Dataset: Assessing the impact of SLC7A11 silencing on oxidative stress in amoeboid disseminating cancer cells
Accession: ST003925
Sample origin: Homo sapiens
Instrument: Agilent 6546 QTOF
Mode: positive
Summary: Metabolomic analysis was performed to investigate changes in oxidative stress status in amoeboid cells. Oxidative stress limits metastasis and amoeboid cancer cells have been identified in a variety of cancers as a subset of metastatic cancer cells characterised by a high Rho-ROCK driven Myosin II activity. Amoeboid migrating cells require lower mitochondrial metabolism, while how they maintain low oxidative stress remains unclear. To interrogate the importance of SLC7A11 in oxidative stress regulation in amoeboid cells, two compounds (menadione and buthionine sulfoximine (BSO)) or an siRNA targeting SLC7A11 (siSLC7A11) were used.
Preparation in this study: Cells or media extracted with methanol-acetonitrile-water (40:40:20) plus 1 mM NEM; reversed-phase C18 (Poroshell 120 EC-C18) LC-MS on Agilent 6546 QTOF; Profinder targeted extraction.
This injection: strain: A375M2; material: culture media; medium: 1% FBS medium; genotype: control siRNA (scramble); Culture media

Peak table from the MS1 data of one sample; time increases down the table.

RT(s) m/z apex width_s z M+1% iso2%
407 1237.818 2.7e4 4 1 51 -
407 412.086 2.4e4 6 - - -
407 311.092 1.9e4 8 - - -
407 231.042 1.9e4 7 - - -
407 182.051 1.7e4 7 - - -
407 1546.395 1.6e4 4 2 98 -
407 1236.316 1.4e4 5 - - -
407 1248.306 1.1e4 5 2 90 -
407 238.023 1.1e4 5 - - -
407 616.159 1.1e4 6 1 40 -
407 427.089 8.9e3 5 - - -
407 1548.393 8.1e3 4 - - -
407 1236.817 7.0e3 4 - - -
407 1557.885 7.0e3 4 1 86 -
407 134.048 6.0e3 6 - - -
407 246.045 6.0e3 4 - - -
407 1326.294 6.0e3 4 - - -
408 180.035 2.1e4 6 - - -
409 1259.298 3.0e4 7 1 59 34
409 131.052 2.8e4 14 1 14 14
409 795.125 2.2e4 8 1 31 16
409 1275.264 1.3e4 6 1 39 31
409 1413.279 1.2e4 6 1 52 -
409 102.054 1.1e4 14 - - -
409 1435.254 9.7e3 4 - - -
409 1435.272 9.0e3 4 - - -
410 657.110 4.6e4 8 1 22 15
410 283.138 3.9e4 5 1 15 -
410 781.214 3.2e4 4 1 28 -
410 197.127 2.7e4 5 - - -
410 833.071 2.2e4 5 1 24 18
410 817.105 2.2e4 5 1 23 25
410 211.096 1.9e4 11 - - -
410 258.143 1.8e4 6 - - -
410 158.091 1.7e4 4 - - -
410 256.175 1.6e4 5 - - -
410 640.142 1.5e4 5 - - -
410 167.080 1.4e4 10 - - -
410 175.118 1.3e4 6 - - -
410 199.070 1.1e4 25 - - -
410 928.224 1.0e4 8 1 52 -
410 136.038 9.8e3 13 - - -
410 174.110 9.7e3 5 - - -
410 803.195 9.1e3 5 - - -
410 679.092 8.6e3 4 - - -
410 213.122 8.3e3 5 - - -
410 1281.281 7.5e3 7 - - -
410 224.101 6.6e3 5 - - -
410 971.089 6.3e3 5 - - -
411 241.153 3.3e4 17 - - -
411 310.070 2.7e4 5 1 13 -
411 565.218 2.2e4 5 1 36 -
411 663.124 2.0e4 5 - - -
411 581.183 1.9e4 4 1 30 -
411 441.162 1.8e4 5 1 22 -
411 839.086 1.5e4 5 1 25 -
411 276.094 1.2e4 5 - - -
411 855.052 1.0e4 5 - - -
411 322.147 8.8e3 4 - - -
411 139.085 8.8e3 12 - - -
411 142.085 7.6e3 6 - - -
411 603.164 7.2e3 7 - - -
411 818.103 6.9e3 5 1 43 -
411 254.159 6.0e3 5 - - -
412 316.086 3.7e4 5 - - -
412 486.032 3.3e4 6 - - -
412 174.122 2.6e4 5 - - -
412 277.077 2.2e4 5 - - -
412 508.012 1.5e4 5 - - -
412 310.079 1.5e4 6 - - -
412 357.186 9.4e3 6 - - -
412 249.053 7.9e3 6 - - -
412 661.996 6.2e3 5 - - -
413 169.096 3.8e4 5 - - -
413 220.068 3.1e4 4 - - -
413 204.133 2.0e4 5 - - -
413 748.204 1.8e4 4 1 33 -
413 158.960 1.5e4 5 - - -
413 118.920 1.4e4 5 - - -
413 770.185 1.3e4 4 - - -
413 230.137 9.2e3 7 - - -
413 176.970 7.5e3 5 - - -
414 112.050 1.8e4 4 - - -
414 245.061 9.4e3 5 - - -
414 332.190 6.4e3 11 - - -
415 100.021 4.7e4 6 - - -
415 239.101 2.2e4 9 1 16 -
415 118.016 1.8e4 6 - - -
415 291.066 8.8e3 5 - - -
415 313.048 8.5e3 4 - - -
415 518.115 8.5e3 5 1 51 -
415 162.073 8.0e3 7 - - -
415 495.032 6.4e3 5 - - -
416 105.044 4.3e4 5 - - -
416 107.048 4.3e4 5 - - -
416 164.081 3.7e4 7 1 19 -
416 103.053 3.0e4 5 - - -
416 137.059 2.8e4 6 - - -
416 230.048 2.3e4 7 - - -
416 395.989 2.2e4 6 1 19 -
416 465.965 2.1e4 6 - - -
416 139.049 1.9e4 7 - - -
416 117.056 1.9e4 4 - - -
416 471.075 1.3e4 5 - - -
416 207.123 1.2e4 8 - - -
416 401.099 1.2e4 4 - - -
416 260.195 1.2e4 5 - - -
416 108.080 1.2e4 6 - - -
416 112.086 9.4e3 8 - - -
416 220.027 9.4e3 4 - - -
416 471.980 8.1e3 7 - - -
416 107.059 7.5e3 8 - - -
416 541.051 6.7e3 4 - - -
416 135.067 6.2e3 5 - - -
416 417.970 6.0e3 6 - - -
417 134.070 2.7e4 7 - - -
417 111.054 2.6e4 7 - - -
417 351.120 2.3e4 6 1 20 -
417 108.055 2.3e4 7 - - -
417 204.062 1.6e4 6 - - -
417 296.020 1.6e4 5 - - -
417 263.112 1.4e4 8 - - -
417 482.214 1.2e4 5 - - -
417 122.070 1.2e4 22 - - -
417 253.127 8.5e3 8 - - -
417 155.068 8.0e3 8 - - -
417 226.043 7.2e3 6 - - -
418 208.067 2.4e4 6 - - -
418 102.036 1.8e4 7 - - -
418 421.096 1.4e4 7 1 21 -
418 135.054 8.4e3 7 - - -
418 218.091 8.4e3 7 - - -
418 137.044 7.9e3 8 - - -
418 105.058 6.2e3 7 - - -
419 323.130 3.5e4 5 1 17 -
419 328.098 2.4e4 5 1 15 -
419 285.164 1.7e4 10 1 31 17
419 238.117 1.7e4 7 - - -
419 170.048 1.4e4 12 - - -
419 284.123 1.3e4 9 1 18 -
419 154.083 1.0e4 9 - - -
419 477.105 8.3e3 17 - - -
419 484.124 7.0e3 5 - - -
420 170.091 4.3e4 6 1 11 -
420 152.081 2.8e4 6 1 9 -
420 427.179 1.5e4 7 1 28 -
420 416.258 1.4e4 8 1 43 26
420 499.085 1.0e4 9 - - -
421 143.080 4.1e4 6 1 10 -
421 182.043 2.2e4 6 - - -
421 220.067 2.1e4 5 - - -
421 174.122 2.0e4 5 - - -
421 254.111 1.7e4 6 - - -
421 449.162 1.5e4 5 1 38 -
421 124.036 1.2e4 7 - - -
421 470.055 7.5e3 7 - - -
421 425.184 7.3e3 6 - - -
422 441.162 4.3e4 5 1 23 -
422 277.078 4.3e4 6 1 15 -
422 486.031 4.0e4 6 1 15 -
422 310.075 3.9e4 5 - - -
422 276.093 3.0e4 6 1 17 -
422 581.184 2.9e4 5 1 29 -
422 304.148 2.5e4 5 1 13 -
422 355.141 2.4e4 4 - - -
422 587.199 2.4e4 5 - - -
422 508.013 2.3e4 7 1 20 -
422 249.083 1.7e4 6 - - -
422 492.047 1.6e4 6 - - -
422 603.165 1.5e4 4 - - -
422 249.053 1.2e4 6 - - -
422 311.151 1.2e4 5 - - -
422 136.038 1.1e4 5 - - -
422 514.028 9.5e3 6 - - -
422 152.031 9.4e3 7 - - -
422 175.107 8.4e3 4 - - -
422 463.144 8.4e3 7 - - -
422 609.183 8.1e3 4 - - -
422 151.047 7.8e3 6 - - -
422 167.080 7.2e3 9 - - -
422 668.009 6.8e3 6 - - -
422 250.102 6.8e3 5 - - -
422 529.995 6.7e3 6 - - -
422 661.995 6.6e3 5 - - -
422 153.021 6.3e3 21 - - -
422 683.977 6.1e3 7 - - -
422 785.146 6.0e3 4 - - -
423 326.129 3.7e4 7 1 18 -
423 229.153 2.4e4 21 1 18 -
423 316.134 1.0e4 14 - - -
423 266.112 8.3e3 7 - - -
423 463.115 8.0e3 10 - - -
423 705.955 6.3e3 7 - - -
424 330.033 1.1e4 23 - - -
425 276.142 4.0e4 15 1 21 -
425 138.102 8.2e3 5 - - -
425 112.086 7.2e3 5 - - -
425 599.103 7.0e3 5 - - -
425 383.958 6.4e3 17 - - -
426 412.085 1.8e4 8 - - -
